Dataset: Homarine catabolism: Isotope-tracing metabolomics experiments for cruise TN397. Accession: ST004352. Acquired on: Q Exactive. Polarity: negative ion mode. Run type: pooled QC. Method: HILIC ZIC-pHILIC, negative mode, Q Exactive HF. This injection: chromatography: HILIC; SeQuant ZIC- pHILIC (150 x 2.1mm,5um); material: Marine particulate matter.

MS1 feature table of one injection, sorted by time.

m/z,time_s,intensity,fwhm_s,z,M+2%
119.0353,1433,5.9e4,9,-,-
152.9826,1434,4.4e4,17,-,-
118.0036,1434,4.3e4,7,-,-
93.0083,1435,3.3e5,32,-,-
110.0368,1435,4.3e4,34,-,-
121.0397,1436,3.9e5,32,-,-
101.0597,1436,2.0e5,387,-,-
97.0032,1436,1.2e5,23,-,-
171.1383,1436,6.0e4,41,-,-
103.0025,1436,4.3e4,5,-,-
61.0006,1437,5.1e5,42,-,-
61.0087,1438,1.2e5,13,-,-
84.0207,1439,5.4e4,6,-,-
232.0839,1439,4.4e4,16,-,-
111.0189,1440,5.2e5,22,-,-
61.0269,1440,1.0e5,10,-,-
109.0144,1440,4.8e4,19,-,-
130.0136,1440,4.4e4,20,-,-
93.0195,1441,6.3e4,45,-,-
90.0086,1442,3.1e5,83,-,-
133.0509,1442,2.0e5,54,-,-
61.0087,1442,1.5e5,14,-,-
61.0360,1442,1.1e5,8,-,-
96.0444,1442,7.2e4,36,-,-
135.0666,1442,6.1e4,45,-,-
217.0728,1442,5.9e4,30,-,-
147.0556,1442,5.7e4,13,-,-
142.0250,1442,5.5e4,18,-,-
164.0822,1442,5.1e4,22,-,-
139.0615,1442,4.8e4,13,-,-
219.0885,1442,4.3e4,16,-,-
61.0047,1443,9.9e4,10,-,-
156.9423,1443,4.6e4,17,-,-
126.0551,1443,4.4e4,8,-,-
114.0550,1444,4.7e4,53,-,-
97.0032,1445,1.5e5,7,-,-
216.0888,1445,5.1e4,62,-,-
61.0265,1445,7.0e4,13,-,-
99.0552,1446,7.4e4,82,-,-
173.0826,1446,4.3e4,47,-,-
145.0511,1447,4.1e5,103,-,-
134.9809,1447,3.8e5,139,-,-
76.0028,1447,3.5e5,71,-,-
127.0503,1447,3.0e5,75,-,-
131.0354,1447,2.2e5,102,-,-
133.0397,1447,1.9e5,33,-,-
84.0272,1447,1.9e5,74,-,-
115.0138,1447,1.7e5,66,-,-
124.0394,1447,7.9e4,58,-,-
115.0291,1447,6.2e4,23,-,-
68.0242,1447,5.9e4,5,-,-
80.0242,1447,5.8e4,21,-,-
142.0401,1447,5.4e4,54,-,-
106.0161,1447,5.0e4,42,-,-
164.9387,1447,5.0e4,25,-,-
100.9981,1447,4.5e4,27,-,-
121.0397,1448,5.6e5,15,-,-
93.0083,1448,5.1e5,62,-,-
94.0287,1448,3.7e5,71,-,-
112.9982,1448,1.9e5,36,-,-
190.0729,1448,7.1e4,64,-,-
160.0621,1448,6.6e4,26,-,-
83.0320,1448,6.4e4,52,-,-
165.0298,1448,4.8e4,30,-,-
192.0408,1448,4.4e4,12,-,-
159.0403,1448,4.3e4,12,-,-
98.0349,1450,2.3e5,75,-,-
111.0383,1450,5.2e4,5,-,-
248.9659,1451,4.6e4,9,-,-
61.0014,1452,1.7e5,8,-,-
121.0286,1453,2.4e5,159,-,-
123.0302,1453,1.1e5,23,-,-
176.0572,1453,5.8e4,13,-,-
125.0710,1453,5.5e4,31,-,-
128.0091,1453,5.3e4,33,-,-
124.0142,1454,9.5e4,36,-,-
164.9387,1454,5.8e4,24,-,-
199.0620,1454,4.8e4,8,-,-
98.0429,1454,4.2e4,20,-,-
120.0557,1455,3.1e5,47,-,-
138.0299,1455,2.9e5,75,-,-
130.0401,1455,2.4e5,100,-,-
67.0289,1455,2.1e5,74,-,-
117.0296,1455,6.0e4,13,-,-
164.0822,1455,5.5e4,8,-,-
68.0242,1455,5.3e4,4,-,-
152.0344,1455,5.3e4,9,-,-
207.9530,1455,4.8e4,95,-,-
124.0506,1456,4.7e5,92,-,-
152.0457,1456,3.9e5,79,-,-
140.0456,1456,3.6e5,30,-,-
123.0553,1456,3.4e5,93,-,-
61.0175,1456,3.2e5,11,-,-
139.0504,1456,3.0e5,75,-,-
69.0163,1456,1.4e5,47,-,-
181.0725,1456,6.5e4,45,-,-
166.0251,1456,6.3e4,26,-,-
189.0413,1456,4.9e4,58,-,-
112.0029,1457,1.6e5,66,-,-
76.9688,1457,5.2e4,29,-,-
